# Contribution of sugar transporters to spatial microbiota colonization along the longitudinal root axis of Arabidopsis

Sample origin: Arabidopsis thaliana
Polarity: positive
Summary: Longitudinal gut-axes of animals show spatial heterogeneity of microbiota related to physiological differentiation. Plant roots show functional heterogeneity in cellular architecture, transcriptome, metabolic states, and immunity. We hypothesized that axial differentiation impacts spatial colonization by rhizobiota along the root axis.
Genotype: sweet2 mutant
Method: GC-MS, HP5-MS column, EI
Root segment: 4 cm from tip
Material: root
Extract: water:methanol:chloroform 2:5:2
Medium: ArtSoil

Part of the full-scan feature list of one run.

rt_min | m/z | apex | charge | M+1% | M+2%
5.97 | 124.0 | 2.0e3 | - | - | -
5.97 | 202.9 | 1.9e3 | 1 | 21 | -
5.97 | 211.0 | 1.8e3 | - | - | -
5.97 | 162.9 | 1.6e3 | - | - | -
5.97 | 299.0 | 1.6e3 | - | - | -
5.97 | 175.0 | 1.6e3 | - | - | -
5.97 | 178.9 | 1.2e3 | - | - | -
5.97 | 145.0 | 1.2e3 | - | - | -
5.97 | 177.9 | 1.2e3 | - | - | -
5.97 | 176.9 | 4.4e3 | - | - | -
5.97 | 264.0 | 1.5e3 | - | - | -
5.97 | 266.0 | 1.3e3 | - | - | -
5.98 | 154.0 | 2.9e3 | - | - | -
5.99 | 87.0 | 5.1e3 | - | - | -
5.99 | 115.1 | 5.7e3 | - | - | -
5.99 | 113.1 | 5.6e3 | - | - | -
5.99 | 171.1 | 4.9e3 | 1 | 18 | -
5.99 | 112.0 | 1.3e3 | - | - | -
6.02 | 146.1 | 5.3e3 | - | - | -
6.04 | 157.0 | 1.5e3 | - | - | -
6.09 | 174.0 | 8.1e3 | 1 | 16 | -
6.09 | 228.0 | 5.8e3 | 1 | 11 | 5
6.11 | 95.0 | 2.3e3 | - | - | -
6.11 | 111.1 | 1.5e3 | - | - | -
6.11 | 97.0 | 6.5e3 | - | - | -
6.11 | 128.1 | 6.5e3 | - | - | -
6.13 | 98.0 | 3.7e3 | - | - | -
6.13 | 166.0 | 3.5e3 | 1 | 15 | 9
6.14 | 84.1 | 1.0e4 | - | - | -
6.14 | 99.1 | 4.0e3 | - | - | -
6.14 | 83.0 | 2.3e3 | - | - | -
6.14 | 170.2 | 1.6e3 | - | - | -
6.14 | 113.1 | 8.2e3 | - | - | -
6.16 | 174.0 | 7.9e3 | - | - | -
6.16 | 112.1 | 3.7e3 | - | - | -
6.16 | 175.0 | 2.7e3 | - | - | -
6.16 | 176.0 | 1.3e3 | - | - | -
6.16 | 281.1 | 4.1e3 | 1 | 21 | -
6.16 | 162.9 | 2.3e3 | - | - | -
6.17 | 193.0 | 1.1e4 | 1 | 20 | 11
6.17 | 189.0 | 1.0e4 | 1 | 24 | -
6.17 | 247.0 | 9.2e3 | 1 | 26 | -
6.17 | 263.0 | 6.6e3 | - | - | -
6.17 | 177.0 | 6.5e3 | 1 | 20 | 30
6.17 | 280.0 | 6.1e3 | - | - | -
6.17 | 140.0 | 6.0e3 | - | - | -
6.17 | 265.0 | 5.7e3 | 1 | 28 | 18
6.17 | 119.0 | 4.8e3 | - | - | -
6.17 | 205.0 | 3.8e3 | - | - | -
6.17 | 96.0 | 3.6e3 | - | - | -
6.17 | 249.0 | 3.2e3 | 1 | 20 | 12
6.17 | 211.0 | 2.9e3 | 1 | 9 | -
6.17 | 203.0 | 2.8e3 | 1 | 22 | -
6.17 | 124.0 | 2.3e3 | - | - | -
6.17 | 264.0 | 2.3e3 | - | - | -
6.17 | 164.9 | 1.9e3 | - | - | -
6.17 | 160.9 | 1.4e3 | - | - | -
6.17 | 141.0 | 1.6e3 | - | - | -
6.17 | 135.0 | 8.7e3 | - | - | -
6.17 | 146.1 | 4.5e3 | - | - | -
6.18 | 187.1 | 3.6e3 | - | - | -
6.18 | 136.0 | 3.1e3 | - | - | -
6.18 | 104.0 | 3.0e3 | - | - | -
6.18 | 145.0 | 2.7e3 | - | - | -
6.18 | 109.0 | 1.4e3 | - | - | -
6.18 | 114.0 | 1.2e3 | - | - | -
6.18 | 256.0 | 2.2e3 | 1 | 18 | -
6.18 | 62.0 | 1.2e3 | - | - | -
6.20 | 68.0 | 1.2e3 | - | - | -
6.20 | 85.1 | 1.1e4 | - | - | -
6.20 | 84.1 | 3.4e3 | - | - | -
6.20 | 113.1 | 3.3e3 | - | - | -
6.20 | 99.0 | 1.7e3 | - | - | -
6.21 | 100.0 | 6.2e3 | - | - | -
6.21 | 102.0 | 4.5e3 | - | - | -
6.22 | 88.0 | 1.1e4 | - | - | -
6.22 | 101.0 | 5.3e3 | - | - | -
6.22 | 115.0 | 3.6e3 | - | - | -
6.22 | 61.0 | 3.3e3 | - | - | -
6.22 | 129.0 | 3.1e3 | - | - | -
6.22 | 203.0 | 2.0e3 | - | - | -
6.22 | 175.0 | 1.8e3 | - | - | -
6.24 | 146.1 | 4.1e3 | - | - | -
6.27 | 285.0 | 1.2e3 | 1 | 30 | -
6.27 | 174.1 | 7.7e3 | - | - | -
6.28 | 221.0 | 3.4e3 | 1 | 27 | 20
6.29 | 197.1 | 2.9e3 | 1 | 18 | -
6.29 | 251.0 | 2.4e3 | 1 | 20 | -
6.31 | 83.0 | 2.3e3 | - | - | -
6.31 | 129.0 | 4.0e3 | - | - | -
6.31 | 132.0 | 6.4e3 | - | - | -
6.31 | 145.0 | 2.2e3 | - | - | -
6.35 | 120.0 | 1.8e3 | - | - | -
6.35 | 105.0 | 4.7e3 | - | - | -
6.36 | 66.9 | 3.3e3 | - | - | -
6.37 | 161.0 | 6.3e3 | 1 | 21 | 14
6.37 | 81.0 | 3.2e3 | - | - | -
6.37 | 94.9 | 1.6e3 | - | - | -
6.38 | 281.1 | 3.6e3 | - | - | -
6.38 | 208.0 | 2.7e3 | - | - | -
